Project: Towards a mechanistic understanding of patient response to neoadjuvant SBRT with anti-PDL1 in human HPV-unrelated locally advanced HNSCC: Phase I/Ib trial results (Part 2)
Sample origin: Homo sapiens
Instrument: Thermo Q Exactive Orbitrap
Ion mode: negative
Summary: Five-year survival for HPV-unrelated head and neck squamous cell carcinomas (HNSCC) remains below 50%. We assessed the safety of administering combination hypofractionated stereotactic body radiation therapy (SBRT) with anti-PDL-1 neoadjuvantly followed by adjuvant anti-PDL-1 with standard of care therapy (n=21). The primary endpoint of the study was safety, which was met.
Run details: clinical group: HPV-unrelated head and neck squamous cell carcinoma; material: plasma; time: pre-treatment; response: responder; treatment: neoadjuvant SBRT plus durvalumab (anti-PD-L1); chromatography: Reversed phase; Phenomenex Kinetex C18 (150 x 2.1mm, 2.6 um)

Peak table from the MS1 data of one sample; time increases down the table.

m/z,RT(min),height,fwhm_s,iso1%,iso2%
218.949,0.06,5.6e3,5,-,-
161.937,0.06,3.6e3,5,-,-
131.035,0.06,1.3e4,7,-,-
139.039,0.06,6.9e3,20,-,-
183.066,0.06,3.6e3,4,-,-
140.009,0.07,5.2e3,4,-,-
292.945,0.07,4.7e3,17,-,-
150.055,0.07,4.5e3,4,-,-
102.001,0.07,4.2e3,3,-,-
146.995,0.07,4.1e3,5,-,-
261.941,0.11,6.2e3,9,-,-
270.975,0.12,5.7e3,6,-,-
148.949,0.12,4.6e3,3,-,-
142.019,0.12,4.6e3,6,-,-
164.926,0.13,4.8e4,5,-,-
175.958,0.13,2.3e4,5,-,-
242.943,0.13,1.9e4,6,-,-
166.923,0.13,1.7e4,5,-,-
176.959,0.13,8.8e3,6,-,-
147.963,0.13,7.7e3,5,-,-
304.914,0.13,6.9e3,2,-,-
180.939,0.13,6.8e3,7,-,-
276.919,0.13,6.4e3,3,-,-
150.953,0.13,6.0e3,4,-,-
115.002,0.13,5.9e3,6,-,-
206.980,0.13,5.8e3,6,-,-
115.029,0.13,4.9e3,7,-,-
192.958,0.13,4.2e3,3,-,-
318.929,0.14,7.2e3,3,-,-
96.031,0.14,5.0e3,5,-,-
150.001,0.14,5.0e3,9,-,-
135.066,0.14,4.9e3,8,-,-
134.024,0.14,4.2e3,4,-,-
201.077,0.14,3.8e3,4,-,-
195.810,0.15,2.0e4,15,-,-
190.928,0.15,1.4e4,25,-,-
146.938,0.15,1.2e4,25,-,-
232.975,0.15,1.2e4,8,-,-
235.962,0.15,7.2e3,7,-,-
240.910,0.15,5.9e3,17,-,-
